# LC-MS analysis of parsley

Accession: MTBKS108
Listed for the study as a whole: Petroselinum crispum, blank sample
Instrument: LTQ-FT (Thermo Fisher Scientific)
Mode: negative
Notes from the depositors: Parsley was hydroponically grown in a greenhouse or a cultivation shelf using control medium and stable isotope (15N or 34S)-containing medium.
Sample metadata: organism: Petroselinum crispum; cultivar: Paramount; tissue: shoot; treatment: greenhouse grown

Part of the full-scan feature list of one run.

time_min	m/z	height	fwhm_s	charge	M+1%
9.65	386.940	2.0e5	46	-	-
9.65	500.920	2.0e5	41	1	44
9.83	502.918	1.0e5	41	1	37
9.86	272.959	4.9e5	41	1	4
9.86	516.897	3.9e5	48	1	32
9.96	402.917	3.6e5	48	1	20
9.96	532.875	3.1e5	39	1	20
10.00	288.937	2.4e5	46	1	5
10.00	548.853	1.3e5	21	1	12
10.03	418.895	1.7e5	34	1	5
10.80	716.688	4.1e5	15	1	18
10.80	632.728	3.9e5	15	1	7
10.80	548.766	3.5e5	19	1	6
10.80	800.650	3.3e5	15	1	21
10.80	464.805	2.7e5	19	1	7
10.80	380.844	2.4e5	19	1	7
10.80	884.611	2.3e5	15	1	31
10.80	968.573	1.7e5	12	1	30
10.80	296.882	1.7e5	19	1	4
10.80	1054.533	1.2e5	12	-	-
10.80	1052.535	1.1e5	12	1	33
10.88	722.645	1.4e5	9	-	-
10.88	806.607	1.0e5	7	-	-
10.92	728.601	1.0e5	16	-	-
11.07	644.641	1.1e5	16	1	11
11.07	470.762	1.1e5	22	-	-
11.11	638.684	1.6e5	11	-	-
11.11	722.645	1.4e5	11	-	-
11.11	554.723	1.3e5	13	-	-
11.11	806.607	1.1e5	13	-	-
11.18	565.048	2.2e5	11	1	16
11.24	632.727	3.6e5	29	1	8
11.24	716.688	3.0e5	27	1	23
11.24	800.649	2.8e5	27	1	18
11.24	884.611	2.6e5	27	1	22
11.24	968.572	1.6e5	27	1	27
11.24	1052.534	1.0e5	24	1	27
11.36	600.738	1.6e5	11	-	-
11.36	516.776	1.5e5	11	-	-
11.36	722.654	1.4e5	11	1	19
11.36	684.699	1.3e5	11	-	-
11.36	806.616	1.1e5	11	1	25
11.36	890.577	1.1e5	11	1	27
11.36	432.815	1.0e5	11	-	-
11.44	464.805	3.3e5	29	-	-
11.44	550.765	1.8e5	29	1	7
11.44	466.803	1.0e5	29	-	-
11.47	548.766	3.6e5	29	-	-
11.47	380.844	2.6e5	31	1	5
11.47	296.882	2.2e5	29	-	-
11.51	706.660	1.4e5	9	-	-
11.51	622.699	1.3e5	9	-	-
11.51	538.737	1.2e5	9	-	-
11.51	790.620	1.2e5	9	1	20
11.51	708.657	1.0e5	9	-	-
11.51	624.697	9.9e4	9	-	-
11.88	487.178	3.3e5	13	1	18
11.88	291.131	2.3e5	11	1	9
11.88	394.231	2.2e5	11	1	15
12.05	488.162	1.1e5	15	1	15
12.09	326.109	2.5e5	11	1	11
12.13	490.178	1.1e5	30	1	18
12.37	181.071	1.8e5	17	1	5
12.41	227.077	1.7e5	17	1	8
12.41	181.072	1.3e5	17	1	7
12.44	343.125	3.2e5	11	1	12
12.44	389.130	2.6e5	11	1	16
12.44	733.261	1.1e5	11	1	34
12.48	893.298	3.6e5	9	1	28
12.48	650.214	1.9e5	13	1	24
12.52	549.167	1.8e6	10	1	18
12.52	503.162	5.9e5	10	1	15
12.52	1053.335	4.7e5	8	1	40
12.52	539.138	2.1e5	13	1	17
12.52	601.138	1.6e5	17	1	21
12.52	891.282	1.5e5	8	1	33
12.52	581.193	1.3e5	19	1	21
12.52	1007.330	1.3e5	8	-	-
12.52	387.114	1.1e5	10	-	-
12.55	679.216	2.4e5	17	1	23
12.55	165.040	1.1e5	19	1	7
12.55	1183.385	1.1e5	13	1	47
12.58	1070.326	1.0e6	10	1	38
12.58	741.229	3.5e5	17	1	29
12.58	910.289	3.1e5	13	1	36
12.58	711.220	2.1e5	15	1	26
12.62	566.156	5.1e6	13	1	16
12.62	669.209	9.3e5	13	1	21
12.62	908.273	2.9e5	13	1	34
12.62	1171.279	1.1e5	8	1	34
12.65	406.120	4.1e5	19	1	11
12.65	667.109	2.3e5	13	1	16
12.65	509.173	1.3e5	19	1	21
12.69	507.157	1.3e5	15	-	-
12.73	376.110	1.7e5	13	1	10
12.87	374.094	1.8e5	11	1	10
12.91	908.273	2.1e5	9	1	32
12.91	716.211	1.6e5	9	1	25
12.91	847.172	1.3e5	9	-	-
12.95	891.283	2.4e5	11	-	-
12.95	689.190	1.5e5	9	1	23
12.95	1031.306	1.1e5	9	1	47
12.95	819.262	1.1e5	11	1	33
12.98	746.219	5.4e6	13	1	22
12.98	1088.337	6.0e5	11	1	37
12.98	477.147	3.8e5	17	1	14
12.98	1430.455	2.0e5	11	1	54
13.09	404.104	6.5e6	19	1	9
13.16	729.229	8.0e6	22	1	25
13.16	387.114	2.7e6	22	1	9
13.16	1071.347	6.6e5	22	1	38
13.16	1025.341	5.8e5	22	1	35
13.19	341.109	1.7e6	22	1	8
13.19	683.225	1.7e6	22	1	24
13.19	1367.460	2.1e5	22	1	55
13.31	549.167	8.1e5	15	1	18
13.31	719.203	1.2e5	32	1	23
13.34	891.283	4.4e5	11	1	33
13.38	191.055	3.9e5	8	-	-
13.38	551.183	1.0e5	12	1	17
13.41	533.172	6.8e6	19	1	17
13.41	875.286	1.3e6	12	1	30
13.41	1217.403	1.9e5	15	1	53
13.44	1037.339	4.8e5	11	1	39
13.48	695.224	1.3e6	13	1	23
13.48	1199.392	1.2e5	11	1	44
13.51	383.119	4.4e6	17	1	10
13.55	191.056	1.5e6	19	1	9
13.55	1105.305	9.9e4	23	1	45
13.59	191.056	1.6e6	17	-	-
13.59	763.190	1.4e5	23	1	35
13.66	191.056	1.6e6	17	-	-
13.66	421.075	1.1e5	19	1	13
13.73	371.120	9.9e4	17	1	10
13.76	521.172	3.0e5	12	1	19
13.80	415.109	1.3e5	14	1	14
13.83	209.066	3.4e5	8	-	-
13.87	551.182	1.4e6	10	1	17
13.87	401.130	1.9e5	8	1	16
13.87	893.297	1.1e5	8	1	30
13.90	209.067	1.3e6	6	-	-
13.90	419.140	5.6e5	8	1	13
13.90	1055.350	1.8e5	8	1	45
13.90	683.225	1.1e5	16	1	29
13.90	537.204	1.0e5	8	1	23
13.93	713.234	2.2e6	8	1	21
13.93	209.067	1.2e6	11	-	-
13.93	507.193	2.7e5	9	1	19
13.93	1217.403	2.2e5	6	1	51
13.93	401.094	1.7e5	7	-	-
13.96	679.193	3.1e5	5	1	24
13.96	385.099	2.4e5	5	-	-
13.96	603.177	1.8e5	9	1	25
13.96	1109.361	1.2e5	5	-	-
13.99	605.193	4.5e5	9	1	25
13.99	619.172	4.1e5	12	1	26
13.99	781.223	2.5e5	7	1	31
13.99	643.172	1.6e5	12	-	-
13.99	175.024	1.6e5	7	1	10
13.99	943.276	1.1e5	7	1	35
13.99	175.025	9.9e4	7	1	16
14.02	337.078	4.9e5	12	1	12
14.02	441.088	2.1e5	10	1	21
14.02	795.202	1.6e5	10	1	37
14.02	819.203	1.5e5	10	1	31
14.02	351.057	1.2e5	7	-	-
14.02	611.144	1.2e5	10	1	19
14.05	306.077	1.4e5	10	1	9
14.36	203.019	1.4e5	23	1	9
14.44	203.020	1.7e5	26	1	6
14.48	203.020	1.7e5	9	1	6
14.48	407.047	1.2e5	19	1	14
14.60	545.135	6.0e5	31	1	17
14.88	475.130	1.7e5	34	1	16
15.49	533.136	2.5e5	58	1	18
15.57	421.002	1.1e5	53	1	12
16.73	475.130	1.2e5	72	1	15
20.61	605.193	4.1e5	9	1	20
20.61	337.078	3.1e5	9	1	8
20.64	619.172	3.0e5	9	1	21
20.64	306.077	2.6e5	9	1	7
20.64	613.160	1.1e5	9	-	-
25.48	685.182	1.0e5	26	1	25
25.74	536.112	2.2e5	68	1	15
25.74	647.203	1.7e5	11	1	24
26.05	661.182	2.5e5	13	1	22
27.09	536.112	4.9e5	13	1	16
27.38	295.104	1.4e5	15	1	9
27.89	409.171	2.1e5	55	1	14
28.17	443.122	8.9e5	13	1	12
28.64	409.171	2.2e5	17	1	16
28.77	447.150	3.3e5	15	1	15
29.61	423.060	1.0e5	15	1	15
29.98	299.077	1.4e5	17	1	10
29.98	361.114	1.1e5	15	1	14
30.55	363.166	1.6e5	10	1	17
30.59	513.183	1.4e5	32	1	20
30.63	409.171	1.3e6	17	1	15
30.63	773.344	4.4e5	15	1	29
30.67	795.292	3.9e5	14	1	27
